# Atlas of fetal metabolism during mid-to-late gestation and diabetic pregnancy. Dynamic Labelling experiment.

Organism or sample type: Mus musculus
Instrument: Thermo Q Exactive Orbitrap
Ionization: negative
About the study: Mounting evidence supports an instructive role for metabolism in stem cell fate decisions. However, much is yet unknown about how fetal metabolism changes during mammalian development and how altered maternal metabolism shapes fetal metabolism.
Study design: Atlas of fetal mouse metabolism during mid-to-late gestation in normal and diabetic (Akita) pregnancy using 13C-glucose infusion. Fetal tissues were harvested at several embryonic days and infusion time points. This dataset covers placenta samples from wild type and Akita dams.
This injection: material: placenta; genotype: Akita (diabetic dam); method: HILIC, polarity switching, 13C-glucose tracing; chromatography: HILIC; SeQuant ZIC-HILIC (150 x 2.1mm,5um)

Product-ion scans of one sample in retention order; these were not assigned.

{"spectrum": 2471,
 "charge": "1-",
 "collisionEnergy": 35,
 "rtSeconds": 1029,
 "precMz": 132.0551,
 "mz_values": [71.0124, 91.0286, 92.9562, 106.0394, 115.0022, 115.9191],
 "intensity_values": [18, 15, 12, 12, 30, 100]}

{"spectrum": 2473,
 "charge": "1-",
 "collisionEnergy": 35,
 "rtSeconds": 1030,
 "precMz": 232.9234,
 "mz_values": [214.9112, 214.9258, 232.9223],
 "intensity_values": [90, 100, 75]}

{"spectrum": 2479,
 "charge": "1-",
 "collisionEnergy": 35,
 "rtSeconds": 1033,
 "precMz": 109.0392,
 "mz_values": [50.5475, 63.0993, 63.1124, 68.0126, 80.4439],
 "intensity_values": [36, 43, 42, 100, 38]}

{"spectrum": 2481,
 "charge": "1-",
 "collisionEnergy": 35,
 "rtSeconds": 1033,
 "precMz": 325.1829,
 "mz_values": [110.9482, 173.8910, 183.0104, 203.0844, 204.1667, 325.1828],
 "intensity_values": [2, 2, 6, 2, 2, 100]}

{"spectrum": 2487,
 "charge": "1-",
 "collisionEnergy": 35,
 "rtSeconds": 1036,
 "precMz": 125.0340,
 "mz_values": [71.0344, 79.9554, 81.0159, 125.0335],
 "intensity_values": [20, 23, 17, 100]}

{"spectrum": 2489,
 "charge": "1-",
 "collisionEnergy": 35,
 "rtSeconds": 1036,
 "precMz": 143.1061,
 "mz_values": [51.9387, 74.9668, 99.0435, 130.0656, 143.1061],
 "intensity_values": [4, 4, 8, 6, 100]}

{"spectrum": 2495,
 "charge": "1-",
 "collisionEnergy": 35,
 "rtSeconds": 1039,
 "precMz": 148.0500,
 "mz_values": [51.5249, 75.7352, 78.1023, 94.3427, 106.0395, 108.9356],
 "intensity_values": [66, 92, 90, 82, 100, 80]}

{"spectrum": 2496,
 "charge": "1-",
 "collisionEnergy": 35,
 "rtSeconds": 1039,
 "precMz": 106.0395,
 "mz_values": [52.8466, 64.0178, 65.0130, 69.3128, 84.5088, 91.1879, 106.0395],
 "intensity_values": [1, 9, 13, 1, 1, 1, 100]}

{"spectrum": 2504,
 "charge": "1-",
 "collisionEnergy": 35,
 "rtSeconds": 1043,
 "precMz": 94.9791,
 "mz_values": [76.9685, 94.9792],
 "intensity_values": [100, 44]}

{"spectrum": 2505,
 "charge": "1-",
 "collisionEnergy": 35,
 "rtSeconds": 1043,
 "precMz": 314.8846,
 "mz_values": [274.8922, 296.8736, 314.8846],
 "intensity_values": [17, 100, 99]}

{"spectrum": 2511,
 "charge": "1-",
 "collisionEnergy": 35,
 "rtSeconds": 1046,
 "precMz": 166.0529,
 "mz_values": [79.9558, 80.9637, 166.0529],
 "intensity_values": [36, 3, 100]}

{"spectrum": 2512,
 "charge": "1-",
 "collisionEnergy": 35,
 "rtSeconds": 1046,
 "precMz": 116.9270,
 "mz_values": [60.9916, 73.0279, 99.9242, 116.9270],
 "intensity_values": [1, 4, 19, 100]}

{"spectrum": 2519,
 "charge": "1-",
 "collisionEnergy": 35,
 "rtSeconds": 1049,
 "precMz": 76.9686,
 "mz_values": [58.9704, 59.9658, 76.9685],
 "intensity_values": [2, 1, 100]}

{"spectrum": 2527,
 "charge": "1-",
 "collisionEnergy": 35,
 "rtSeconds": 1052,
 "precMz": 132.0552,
 "mz_values": [91.0286, 106.0395, 115.0022, 115.9192],
 "intensity_values": [35, 41, 22, 100]}

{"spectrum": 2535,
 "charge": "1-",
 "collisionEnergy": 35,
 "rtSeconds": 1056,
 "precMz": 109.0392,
 "mz_values": [51.1762, 53.3622, 56.7854, 68.0126, 68.1245, 91.1836],
 "intensity_values": [25, 29, 23, 100, 28, 46]}

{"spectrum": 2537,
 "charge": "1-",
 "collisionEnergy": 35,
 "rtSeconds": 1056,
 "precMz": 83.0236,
 "mz_values": [57.7471, 58.6290, 74.1807, 83.0235],
 "intensity_values": [2, 2, 2, 100]}

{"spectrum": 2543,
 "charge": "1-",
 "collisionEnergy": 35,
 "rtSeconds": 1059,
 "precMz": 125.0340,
 "mz_values": [65.9971, 67.0287, 125.0337],
 "intensity_values": [26, 31, 100]}

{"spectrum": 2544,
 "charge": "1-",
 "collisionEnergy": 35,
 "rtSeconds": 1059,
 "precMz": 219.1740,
 "mz_values": [76.9403, 219.1742],
 "intensity_values": [1, 100]}

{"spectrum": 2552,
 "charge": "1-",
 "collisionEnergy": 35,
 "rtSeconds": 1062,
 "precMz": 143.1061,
 "mz_values": [55.0501, 99.0434, 101.0706, 143.1060],
 "intensity_values": [4, 8, 5, 100]}

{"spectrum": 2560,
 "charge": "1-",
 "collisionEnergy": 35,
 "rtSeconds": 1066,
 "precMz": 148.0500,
 "mz_values": [102.1088, 106.0395, 107.0243, 122.0341, 134.8534],
 "intensity_values": [63, 100, 73, 68, 71]}

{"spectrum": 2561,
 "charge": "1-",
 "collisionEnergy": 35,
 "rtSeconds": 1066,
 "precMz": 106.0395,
 "mz_values": [57.0581, 64.0178, 65.0130, 94.0517, 106.0395],
 "intensity_values": [1, 9, 12, 1, 100]}

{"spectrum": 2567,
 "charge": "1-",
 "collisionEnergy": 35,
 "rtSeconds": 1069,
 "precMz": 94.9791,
 "mz_values": [76.9685, 94.9791],
 "intensity_values": [100, 41]}

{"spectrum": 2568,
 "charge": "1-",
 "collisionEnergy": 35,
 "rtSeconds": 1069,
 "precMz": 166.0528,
 "mz_values": [79.9558, 80.9637, 166.0528],
 "intensity_values": [35, 3, 100]}

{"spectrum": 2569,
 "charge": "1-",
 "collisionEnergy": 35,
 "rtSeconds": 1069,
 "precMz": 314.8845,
 "mz_values": [274.8911, 296.8401, 296.8738, 314.8843],
 "intensity_values": [10, 5, 99, 100]}

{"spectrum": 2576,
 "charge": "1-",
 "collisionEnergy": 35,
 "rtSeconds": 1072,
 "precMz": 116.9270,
 "mz_values": [60.9916, 73.0280, 90.0083, 99.9242, 116.9269],
 "intensity_values": [1, 4, 1, 22, 100]}

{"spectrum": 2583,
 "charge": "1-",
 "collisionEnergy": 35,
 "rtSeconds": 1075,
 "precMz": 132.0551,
 "mz_values": [65.0129, 71.0122, 91.0285, 106.0394, 115.0021, 115.9192],
 "intensity_values": [18, 15, 20, 22, 30, 100]}

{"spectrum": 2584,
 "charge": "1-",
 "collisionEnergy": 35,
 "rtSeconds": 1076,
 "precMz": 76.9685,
 "mz_values": [58.9704, 59.9658, 76.9685],
 "intensity_values": [2, 1, 100]}

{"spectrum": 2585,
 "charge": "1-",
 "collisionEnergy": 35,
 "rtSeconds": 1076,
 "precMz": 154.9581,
 "mz_values": [76.9686, 136.9477, 136.9901, 154.9581],
 "intensity_values": [1, 2, 1, 100]}

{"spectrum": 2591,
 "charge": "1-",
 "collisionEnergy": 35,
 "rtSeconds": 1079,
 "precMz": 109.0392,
 "mz_values": [51.0783, 66.1116, 68.0126, 74.4714, 83.0123, 101.8357, 107.3442],
 "intensity_values": [58, 55, 100, 77, 80, 70, 53]}

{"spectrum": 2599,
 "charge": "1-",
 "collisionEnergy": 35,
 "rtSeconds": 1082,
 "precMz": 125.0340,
 "mz_values": [57.9468, 61.0625, 67.0289, 125.0339],
 "intensity_values": [19, 17, 24, 100]}
